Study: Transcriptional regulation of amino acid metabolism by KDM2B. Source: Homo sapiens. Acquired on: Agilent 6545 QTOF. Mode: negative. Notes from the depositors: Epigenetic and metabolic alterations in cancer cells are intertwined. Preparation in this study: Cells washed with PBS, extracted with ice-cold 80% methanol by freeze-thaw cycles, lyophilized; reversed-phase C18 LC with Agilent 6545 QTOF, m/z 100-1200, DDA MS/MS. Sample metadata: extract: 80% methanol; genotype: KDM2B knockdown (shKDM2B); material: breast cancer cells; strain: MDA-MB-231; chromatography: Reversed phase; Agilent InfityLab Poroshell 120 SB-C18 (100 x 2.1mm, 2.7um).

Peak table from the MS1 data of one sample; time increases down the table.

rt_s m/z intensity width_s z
102 662.6036 2.4e5 3 -
102 124.9996 1.8e5 6 -
102 172.0287 1.6e5 7 -
102 249.0550 1.5e5 5 -
102 744.1280 1.4e5 4 -
102 692.1124 1.3e5 4 -
102 419.4456 1.1e5 5 -
102 708.1090 1.0e5 6 -
102 506.1553 8.5e4 3 -
102 352.0824 4.3e4 12 -
102 119.0335 3.2e5 6 -
102 135.0286 2.6e5 60 -
102 179.0552 2.5e5 5 -
102 576.0299 2.0e5 5 -
102 760.0785 2.0e5 6 1
102 752.1336 1.6e5 4 -
102 503.1073 1.5e5 4 -
102 377.1136 1.4e5 5 -
102 837.1495 9.2e4 3 -
102 314.1006 7.3e4 8 -
102 221.0469 6.0e4 5 -
102 877.6511 5.4e4 6 -
102 840.0460 3.9e4 5 -
103 584.0460 1.7e5 6 -
103 204.0325 1.5e5 6 -
103 344.0321 1.3e5 3 -
103 418.0907 1.2e5 6 -
103 578.0284 7.7e4 5 -
103 1013.1469 6.4e4 3 -
103 397.0487 6.4e4 4 -
103 774.1149 6.3e4 3 -
103 410.1240 5.7e4 4 -
103 1089.1395 5.4e4 4 -
103 771.0830 3.3e4 3 -
104 164.0375 2.1e5 8 -
104 440.0719 1.3e5 6 -
104 126.9967 7.5e4 5 -
104 313.0514 6.4e4 2 -
104 595.0363 5.2e4 3 -
104 263.0708 4.0e4 3 -
104 208.9826 3.3e5 4 -
104 245.0469 3.2e5 3 -
104 189.0204 2.1e5 21 -
104 269.0252 1.7e5 3 -
104 628.0568 1.4e5 10 -
104 448.0178 1.3e5 4 -
104 114.0230 1.0e5 3 -
104 443.9762 1.0e5 4 -
104 731.0929 9.4e4 6 -
104 244.0505 8.2e4 3 -
104 857.0354 7.0e4 3 -
104 214.9696 6.9e4 4 -
104 445.9733 6.7e4 2 -
104 286.0542 6.4e4 3 -
104 231.9990 6.3e4 5 -
104 412.0194 4.1e4 4 -
104 587.0302 3.6e4 10 -
104 476.0955 3.6e4 3 -
105 498.1034 3.3e5 4 1
105 129.0180 3.2e5 6 -
105 542.0673 2.2e5 4 1
105 854.1289 1.6e5 4 -
105 876.1100 1.1e5 3 -
105 224.9989 9.4e4 5 -
105 204.9411 6.3e4 5 -
105 474.1049 5.0e4 4 -
105 618.0632 4.6e4 3 -
106 256.0938 2.2e5 4 -
106 325.0150 8.5e4 4 -
106 413.0802 7.1e4 4 -
106 137.0232 5.0e4 13 -
106 884.0681 4.3e4 4 -
107 173.0085 2.9e5 3 -
107 368.9628 1.7e5 5 -
107 287.9946 1.5e5 4 -
107 359.0488 1.1e5 3 -
107 564.0491 7.8e4 4 -
107 296.9632 6.3e4 6 -
107 361.0395 6.0e4 3 -
107 381.0299 5.5e4 4 -
107 617.0043 4.2e4 4 -
107 277.0374 4.0e4 6 -
107 712.1116 3.9e4 3 -
107 275.0219 1.9e5 6 -
107 332.9608 1.8e5 5 -
107 448.9924 1.4e5 4 -
107 408.0111 1.3e5 4 -
107 291.0530 1.2e5 5 -
107 328.9188 1.1e5 5 -
107 293.0321 1.0e5 5 -
107 390.9446 8.9e4 5 -
107 306.9365 8.5e4 6 -
107 619.0370 7.3e4 3 -
107 524.9874 6.4e4 4 -
107 308.9341 6.3e4 5 -
107 330.9160 5.9e4 6 -
107 185.0562 5.7e4 4 -
107 199.0712 4.7e4 5 -
107 741.9802 4.6e4 4 -
107 124.0061 4.5e4 21 -
107 421.0033 4.4e4 4 -
107 286.9339 4.1e4 6 -
107 603.9652 3.4e4 18 -
108 203.0485 2.9e5 4 -
108 216.0190 2.4e5 6 -
108 364.0827 2.1e5 4 1
108 261.0229 1.2e5 6 1
108 348.9763 5.3e4 6 -
108 265.0866 5.1e4 4 -
108 274.0374 4.3e4 6 -
108 292.0362 3.6e4 4 -
109 219.0438 7.5e4 3 -
109 424.9775 6.6e4 10 -
109 190.0169 5.2e4 4 -
109 275.9974 3.8e4 5 -
109 507.1394 9.2e4 5 -
109 625.9468 6.2e4 10 -
109 499.9753 3.9e4 10 -
110 142.9950 2.9e5 10 -
110 289.0673 2.6e5 4 -
110 164.9560 2.5e5 10 -
110 302.0992 2.4e5 5 -
110 243.0618 1.6e5 5 1
110 434.1345 1.1e5 4 1
110 585.9285 7.5e4 10 -
110 150.8855 6.3e4 8 -
110 604.9052 5.7e4 10 -
110 228.0637 5.2e4 15 -
110 256.8762 4.0e4 8 -
110 456.1168 3.4e4 3 -
110 244.9232 3.3e4 9 -
110 214.8830 3.3e4 7 -
111 132.9450 1.9e5 9 -
111 180.9721 9.6e4 8 -
111 206.0395 8.7e4 3 -
111 113.9875 7.6e4 10 -
111 660.1555 6.6e4 4 1
111 295.0699 6.1e4 7 -
111 212.8861 5.9e4 7 -
111 234.8941 5.8e4 9 -
111 682.1391 5.3e4 4 -
111 238.9311 4.8e4 6 -
111 170.9433 4.7e4 7 -
111 463.9995 4.3e4 10 -
111 232.9440 4.2e4 9 -
111 368.0785 3.9e4 3 -
112 204.0423 2.4e5 3 -
112 150.0548 1.5e5 4 -
112 549.9527 5.8e4 10 -
112 131.0335 5.8e4 12 -
112 152.8824 5.7e4 10 -
112 166.0500 5.5e4 3 -
112 231.0982 4.8e4 4 -
112 526.0889 2.7e5 5 1
112 548.0706 1.6e5 5 1
112 198.9170 1.3e5 10 -
112 558.0982 9.1e4 4 1
112 554.1242 7.5e4 5 1
112 162.8379 7.5e4 18 -
112 588.0897 6.6e4 3 1
112 213.8884 4.5e4 6 -
112 646.0746 3.9e4 6 -
112 610.0722 3.3e4 4 -
113 566.1073 1.6e5 5 1
113 348.0470 1.3e5 5 1
113 358.0761 1.1e5 5 1
113 154.0609 7.9e4 4 -
113 504.1074 4.4e4 5 -
113 500.1192 1.8e5 6 1
113 503.9592 5.9e4 14 -
113 88.0025 5.8e4 35 -
113 102.0182 4.1e4 27 -
114 326.0917 1.7e5 6 1
114 200.0556 9.0e4 7 -
114 388.0661 5.8e4 6 -
114 270.0051 5.1e4 5 -
115 310.0535 1.3e5 4 -
115 421.1031 9.4e4 5 -
115 253.9811 8.6e4 9 -
115 240.0485 8.5e4 8 -
115 619.1540 8.2e4 3 -
115 342.0443 8.0e4 3 -
115 225.0612 5.3e4 46 -
115 396.9738 4.5e4 8 -
115 286.8817 3.9e4 8 -
116 204.0325 3.1e5 5 -
116 186.9964 1.7e5 7 -
116 441.1135 1.4e5 5 -
116 98.9476 9.9e4 21 -
116 641.1349 7.9e4 3 -
116 755.0761 7.2e4 11 1
116 288.1199 5.2e4 6 -
116 242.0278 5.0e4 6 -
116 687.9426 3.6e4 6 -
116 347.0473 2.7e5 6 -
116 295.0339 2.3e5 5 1
116 174.0396 2.1e5 4 -
116 231.0301 1.2e5 5 -
116 201.9669 1.1e5 6 -
116 205.0516 7.5e4 65 -
116 308.0990 6.0e4 4 -
116 593.0420 5.3e4 6 -
116 498.0720 5.3e4 4 1
116 419.1308 3.9e4 4 -
116 554.0191 3.8e4 5 -
116 122.0233 3.7e4 51 -
116 457.1012 3.4e4 5 -
116 550.0446 3.3e4 3 -
117 126.0187 1.6e5 4 -
117 581.1091 1.2e5 4 1
117 213.0121 1.0e5 6 -
117 377.0367 6.8e4 5 -
117 233.9782 6.0e4 6 -
117 82.0282 5.9e4 4 -
117 106.0212 5.7e4 72 -
117 104.0338 4.8e4 43 -
117 407.1244 4.5e4 3 -
117 224.0170 4.3e4 6 -
117 150.0160 3.8e4 6 -
117 359.1572 3.8e4 4 -
117 125.1296 3.4e4 5 -
118 327.9605 1.5e5 6 -
118 399.0188 1.3e5 5 -
118 158.0132 1.1e5 144 -
118 488.0441 1.1e5 5 -
118 227.9601 7.4e4 5 -
118 211.9957 6.1e4 7 -
118 163.0045 5.1e4 15 -
118 446.0590 4.9e4 4 -
118 341.0300 4.6e4 5 -
118 576.9104 3.5e4 21 -
118 133.0495 1.6e5 4 -
118 137.0341 9.0e4 3 -
118 146.0253 8.2e4 6 -
118 263.0708 5.2e4 6 -
118 352.9927 4.7e4 6 -
118 126.9347 4.1e4 4 -
118 349.9429 3.5e4 6 -
119 111.0074 2.0e5 5 -
119 264.0102 1.6e5 9 -
119 147.0095 1.0e5 4 -
119 201.8014 9.3e4 8 -
119 657.0137 9.0e4 6 1
119 678.9946 6.5e4 6 -
119 193.8146 5.0e4 9 -
119 435.1189 3.6e4 3 -
119 567.9147 1.6e5 22 1
119 292.8711 1.5e5 9 -
119 305.9528 5.7e4 4 -
119 466.0512 5.3e4 9 -
119 394.9763 5.0e4 8 -
119 595.0954 4.7e4 6 -
119 438.0824 4.4e4 9 -
119 324.0340 4.3e4 3 -
119 216.9276 3.8e4 4 -
119 520.0654 3.5e4 2 -
120 116.0339 1.9e5 48 -
120 243.9523 9.6e4 4 -
120 311.0865 8.3e4 4 -
120 190.0008 6.9e4 13 -
121 321.0761 1.0e5 8 -
121 207.0312 9.6e4 9 -
121 160.8407 7.7e4 16 -
121 218.0197 6.3e4 4 -
121 94.9235 2.8e5 5 -
121 258.1823 1.9e5 4 1
121 164.9560 1.4e5 6 -
121 295.0931 6.3e4 3 -
121 368.1440 5.4e4 3 -
121 234.8942 3.6e4 3 -
122 378.0981 2.6e5 6 1
122 275.0781 1.2e5 4 -
122 285.1066 7.9e4 4 -
122 485.1016 5.2e4 6 -
122 245.0777 4.9e4 6 -
122 253.0961 4.2e4 4 -
122 315.0958 4.1e4 4 -
122 400.0789 3.6e4 4 -
123 148.9513 3.2e5 5 -
123 346.0560 7.4e4 5 -
123 148.0424 6.2e4 4 -
123 580.5480 4.5e4 4 -
123 187.1080 3.7e4 4 -
124 338.9884 4.6e4 19 -
124 671.0825 3.4e4 9 -
124 753.0881 3.3e4 5 -
124 256.0433 3.2e5 6 1
124 210.0374 2.1e5 6 1
124 322.0713 2.0e5 6 -
124 649.1002 1.6e5 6 1
124 182.9904 1.2e5 7 -
124 304.0611 9.1e4 5 -
124 328.0583 8.8e4 6 -
124 267.9968 6.9e4 6 -
124 585.0236 6.5e4 6 2
124 278.0256 5.5e4 4 -
124 665.0627 4.6e4 6 -
124 939.2051 4.5e4 4 2
124 966.2077 4.4e4 3 2
124 600.1718 4.3e4 6 -
124 677.0902 4.3e4 6 -
124 844.1724 4.0e4 4 -
124 875.6347 3.6e4 4 1
124 644.1189 3.5e4 6 2
125 709.1208 3.2e5 5 1
125 170.0448 3.0e5 6 -
125 917.2210 2.9e5 4 2
125 377.1204 2.5e5 4 -
125 399.1014 1.4e5 4 -
125 928.2110 1.3e5 4 2
125 731.1030 1.2e5 6 1
125 286.0334 1.2e5 5 -
125 864.6440 1.1e5 4 2
125 146.0447 1.0e5 10 -
125 292.0480 1.0e5 4 -
125 102.0546 9.2e4 5 -
125 354.0614 8.4e4 5 -
125 569.5580 7.9e4 6 2
125 272.0177 7.2e4 6 -
125 789.0890 6.3e4 4 -
125 627.1398 4.6e4 6 -
125 633.6293 4.0e4 4 -
125 163.0236 3.9e4 4 -
125 589.5309 3.8e4 5 -
125 822.1911 3.7e4 3 -
125 628.1463 3.6e4 4 -
126 397.0918 1.0e5 4 -
126 276.0160 4.2e4 5 -
127 432.1253 2.9e5 4 1
127 293.0816 1.2e5 6 -
127 84.9496 1.1e5 24 -
127 391.1129 8.1e4 4 1
127 340.0582 7.5e4 6 -
127 360.1415 5.2e4 4 -
127 265.9871 3.5e4 6 -
127 344.1104 3.5e4 6 -
128 299.0374 3.3e5 5 -
128 346.1261 1.4e5 4 -
128 357.0549 1.1e5 5 -
128 359.0730 8.9e4 4 -
128 316.0415 8.2e4 7 -
128 452.0987 6.4e4 4 -
128 264.0280 6.0e4 7 -
128 372.1048 4.9e4 4 -
128 413.0940 3.9e4 4 -
129 216.0424 3.0e5 4 -
129 111.0185 1.6e5 6 -
129 226.0718 1.6e5 4 -
129 327.0237 1.5e5 4 -
129 341.0384 1.4e5 4 -
129 212.0556 1.3e5 4 -
129 300.0257 1.3e5 5 -
129 150.0548 1.0e5 4 -
129 218.0395 8.8e4 5 -
129 265.0498 8.4e4 5 -
129 278.0432 8.0e4 3 -
129 441.0805 7.8e4 4 -
129 228.0873 7.6e4 4 -
129 131.0335 7.6e4 20 -
129 311.0502 6.9e4 4 -
129 230.0663 6.3e4 4 -
129 451.1097 5.9e4 4 -
129 329.0209 5.4e4 4 -
129 333.0572 5.4e4 4 -
129 586.1775 4.9e4 4 -
129 572.1187 3.7e4 4 -
129 379.9915 3.5e4 4 -
129 110.0234 8.2e4 6 -
129 269.0588 6.0e4 4 -
129 253.9990 5.2e4 7 -
129 310.0244 4.0e4 6 -
129 545.1007 3.7e4 3 -
129 739.9758 3.5e4 4 1
129 358.0186 3.3e4 6 -
130 435.1185 2.6e5 5 1
130 418.0408 5.4e4 6 -
130 440.0220 3.9e4 6 -
130 457.1015 3.8e4 4 -
131 247.0390 6.3e4 4 -
131 187.1080 4.5e4 4 -
131 400.0030 4.0e4 7 -
131 99.0073 2.5e5 6 -
131 330.0355 2.4e5 4 1
131 185.0060 2.1e5 5 -
131 257.0272 7.1e4 4 -
131 236.9779 7.1e4 3 -
131 214.9959 3.8e4 4 -
132 522.9871 7.6e4 85 -
132 543.9658 7.1e4 24 -
132 251.0708 5.3e4 4 -
132 326.0486 5.2e4 3 -
132 196.9593 3.5e4 4 -
132 352.0178 3.3e4 4 -
133 277.8607 6.9e4 4 -
133 380.0932 4.2e4 8 1
134 288.1199 7.0e4 5 -
134 279.8581 6.4e4 5 -
134 584.1401 5.1e4 11 1
134 274.9999 3.9e4 5 -
134 245.1141 1.6e5 4 -
